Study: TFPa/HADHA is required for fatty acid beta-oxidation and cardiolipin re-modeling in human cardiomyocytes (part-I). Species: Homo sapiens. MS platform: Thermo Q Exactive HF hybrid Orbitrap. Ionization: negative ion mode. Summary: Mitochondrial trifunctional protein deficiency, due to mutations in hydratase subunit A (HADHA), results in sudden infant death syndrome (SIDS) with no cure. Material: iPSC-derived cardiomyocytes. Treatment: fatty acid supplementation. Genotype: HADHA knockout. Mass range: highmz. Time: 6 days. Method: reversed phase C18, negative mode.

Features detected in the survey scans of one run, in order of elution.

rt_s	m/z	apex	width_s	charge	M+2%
730	1269.8906	2.2e4	8	1	-
730	1505.1958	1.9e4	2	-	-
731	1375.1478	5.0e4	7	-	-
731	1467.0662	2.5e4	16	-	-
731	1375.9779	2.2e4	12	1	-
731	1227.9450	2.2e4	10	1	-
731	1268.8815	1.9e4	1	-	-
731	1455.1409	1.8e4	15	-	-
731	1469.0780	1.8e4	7	-	-
731	1544.1940	1.8e4	1	-	-
731	1611.2201	1.7e4	3	-	-
731	1405.0790	9.6e4	14	-	-
731	1332.0949	8.5e4	21	-	-
731	1316.0134	8.3e4	16	1	-
731	1388.0479	8.2e4	18	-	-
731	1285.9153	6.9e4	11	-	-
731	1283.9040	6.5e4	15	-	-
731	1587.7236	6.3e4	10	-	-
731	1399.1695	6.0e4	20	-	-
731	1308.9735	4.6e4	7	1	-
731	1319.0319	4.4e4	14	-	-
731	1320.9734	4.2e4	9	-	-
731	1370.2094	4.0e4	1	-	-
731	1363.0186	3.8e4	14	-	-
731	1392.0836	3.7e4	13	-	-
731	1453.1485	3.5e4	9	-	-
731	1381.0043	3.4e4	16	-	-
731	1244.8694	3.3e4	9	-	-
731	1310.9427	2.7e4	5	-	-
731	1504.2081	2.7e4	7	-	-
731	1572.7045	2.5e4	4	-	-
731	1299.0983	2.4e4	6	-	-
731	1644.3584	2.4e4	8	-	-
731	1252.2911	2.3e4	6	1	77
731	1383.0029	2.2e4	16	1	-
731	1356.2017	2.1e4	2	1	-
731	1547.2103	2.1e4	2	-	-
731	1293.9420	1.9e4	13	-	-
731	1557.1313	1.8e4	14	-	-
732	1285.0840	3.5e4	16	-	-
732	1234.9877	2.6e4	12	-	-
732	1346.1785	2.1e4	1	1	-
732	1296.3195	1.8e4	8	-	-
732	1362.2257	5.6e4	2	-	-
733	1284.9175	7.1e4	11	-	-
733	1239.0388	7.0e4	16	-	-
733	1586.7205	5.9e4	9	-	-
733	1226.9497	5.3e4	9	-	-
733	1588.7273	4.9e4	9	-	-
733	1307.9685	4.2e4	9	-	-
733	1233.9855	3.8e4	10	-	-
733	1502.2096	3.3e4	14	-	-
733	1217.9683	3.3e4	17	-	-
733	1303.0598	3.3e4	15	-	-
733	1539.1897	2.9e4	13	-	-
733	1545.1926	2.8e4	3	-	-
733	1564.2044	2.6e4	17	-	-
733	1615.2767	2.4e4	20	-	-
733	1241.0419	2.4e4	8	-	-
733	1547.2372	2.3e4	2	-	-
733	1598.1573	2.2e4	6	-	-
733	1496.1428	2.2e4	6	1	-
733	1278.9941	2.2e4	8	-	-
733	1502.1396	2.1e4	9	-	-
733	1726.3552	2.0e4	3	-	-
733	1450.1225	2.0e4	14	-	-
733	1447.1719	2.0e4	8	-	-
733	1569.4502	2.0e4	2	1	-
733	1470.0778	1.9e4	13	-	-
733	1465.0472	1.9e4	11	-	-
733	1679.9730	1.8e4	19	-	-
733	1596.4770	1.8e4	2	1	68
733	1938.1120	1.7e4	5	-	-
733	1223.9462	7.8e4	4	1	-
733	1600.7359	5.7e4	8	-	-
733	1479.1300	5.5e4	15	-	-
733	1477.1192	5.1e4	17	-	-
733	1222.2776	4.6e4	5	1	-
733	1602.7422	4.2e4	10	1	-
733	1573.7070	3.2e4	8	1	-
733	1416.1485	2.8e4	23	-	-
733	1322.9711	2.6e4	14	-	-
733	1580.1310	2.3e4	9	-	-
733	1704.3377	2.1e4	22	-	-
734	1210.2792	2.9e4	7	-	-
734	1547.2135	2.9e4	8	-	-
734	1418.1501	2.7e4	23	-	-
734	1460.1562	2.6e4	14	-	-
734	1286.0852	2.4e4	8	1	-
734	1489.2051	2.1e4	15	-	-
734	1600.1711	2.1e4	7	-	-
734	1558.1345	2.0e4	7	-	-
734	1267.3084	2.0e4	1	-	-
734	1549.2222	1.7e4	6	-	-
734	1719.3464	1.7e4	14	-	-
734	1353.9928	1.7e4	6	-	-
734	1505.1973	1.7e4	2	-	-
735	1394.2502	9.7e4	2	1	56
735	1319.9728	3.3e4	14	-	-
735	1294.3372	2.5e4	4	1	-
735	1338.3690	1.9e4	4	-	-
735	1601.7396	6.3e4	10	-	-
735	1224.2947	5.0e4	7	1	-
735	1438.2753	3.8e4	2	1	-
735	1256.2447	2.1e4	8	-	-
735	1242.2311	2.1e4	6	-	-
735	1236.2953	2.1e4	9	1	-
735	1304.0596	1.9e4	9	-	-
735	1495.1272	1.8e4	17	-	-
735	1556.1255	1.8e4	15	-	-
735	1404.1389	1.8e4	20	-	-
735	1424.2606	1.8e4	2	1	-
735	1601.1760	1.7e4	9	-	-
735	1546.2454	3.3e4	22	1	-
735	1336.3831	2.0e4	6	-	-
736	1265.3281	4.5e4	4	-	-
736	1333.0948	3.5e4	18	1	-
736	1357.1241	3.4e4	18	-	-
736	1505.1514	2.3e4	7	-	-
736	1531.2317	2.1e4	27	-	-
736	1664.5543	1.9e4	2	1	-
736	1211.2845	1.9e4	4	-	-
736	1636.5126	1.9e4	2	1	-
736	1350.4038	1.8e4	4	-	-
736	1345.1141	1.8e4	17	-	-
736	1352.3810	1.7e4	7	-	-
736	1299.0114	2.7e4	6	-	-
737	1238.3135	4.4e4	6	1	-
737	1240.0403	4.3e4	14	-	-
737	1216.9682	3.8e4	23	-	-
737	1285.2815	1.9e4	9	-	-
737	1625.3456	6.7e4	27	-	-
737	1260.0582	5.9e4	15	1	-
737	1266.3428	4.7e4	6	-	-
737	1488.2272	4.6e4	15	-	-
737	1264.3237	4.3e4	4	-	-
737	1321.0554	4.2e4	14	-	-
737	1343.1089	4.0e4	12	1	-
737	1523.1841	4.0e4	18	-	-
737	1571.3175	3.5e4	21	1	43
737	1615.7542	3.1e4	8	1	-
737	1280.0009	2.9e4	20	-	-
737	1337.3891	2.7e4	4	1	-
737	1545.1921	2.6e4	1	-	-
737	1461.1631	2.5e4	21	1	-
737	1358.1336	2.1e4	9	-	-
737	1277.9908	2.1e4	11	-	-
737	1253.3327	2.0e4	5	-	-
737	1504.1421	2.0e4	6	-	-
737	1728.3560	1.9e4	12	-	-
737	1243.2354	1.8e4	4	1	-
737	1258.2387	1.8e4	6	-	-
737	1424.0383	1.7e4	9	-	-
737	1454.1465	2.5e4	7	-	-
737	1278.3415	2.1e4	9	-	-
737	1437.1242	2.1e4	8	-	-
737	1532.2318	1.8e4	17	-	-
737	1267.3482	3.1e4	7	1	-
737	1417.1506	3.0e4	21	-	-
737	1393.0903	2.7e4	7	1	-
737	1462.3105	2.0e4	1	1	-
738	1433.1084	1.3e5	18	1	-
738	1364.0745	1.2e5	7	1	-
738	1487.2278	1.1e5	24	-	-
738	1445.1810	1.0e5	25	1	-
738	1666.3916	9.6e4	21	1	101
738	1229.9807	9.3e4	18	1	71
738	1519.1673	8.7e4	19	1	-
738	1389.0497	8.7e4	18	1	65
738	1400.1294	8.1e4	21	1	94
738	1478.1254	7.4e4	19	-	-
738	1238.0372	7.3e4	9	-	-
738	1628.7678	6.2e4	6	1	70
738	1320.0517	6.2e4	13	-	-
738	1642.7845	6.0e4	8	1	82
738	1626.3466	5.9e4	23	-	-
738	1316.0772	5.8e4	5	1	59
738	1398.1668	5.2e4	19	-	-
738	1280.3599	4.6e4	5	1	33
738	1480.1435	4.6e4	9	1	40
738	1362.0162	4.3e4	5	-	-
738	1452.1467	4.3e4	4	-	-
738	1503.2149	4.0e4	17	-	-
738	1307.3762	3.8e4	5	-	-
738	1702.3360	3.6e4	14	1	-
738	1284.0813	3.6e4	11	-	-
738	1612.2719	3.6e4	16	-	-
738	1684.4091	3.5e4	17	1	-
738	1544.2441	3.5e4	24	-	-
738	1538.1865	3.5e4	15	-	-
738	1215.9659	3.4e4	21	-	-
738	1614.2727	3.4e4	17	-	-
738	1867.5705	3.4e4	16	-	-
738	1356.1213	3.3e4	13	-	-
738	1342.1065	3.3e4	16	-	-
738	1614.7518	3.2e4	6	-	-
738	1524.1857	2.9e4	5	-	-
738	1252.3257	2.9e4	7	-	-
738	1570.3164	2.7e4	15	-	-
738	1322.0526	2.6e4	11	-	-
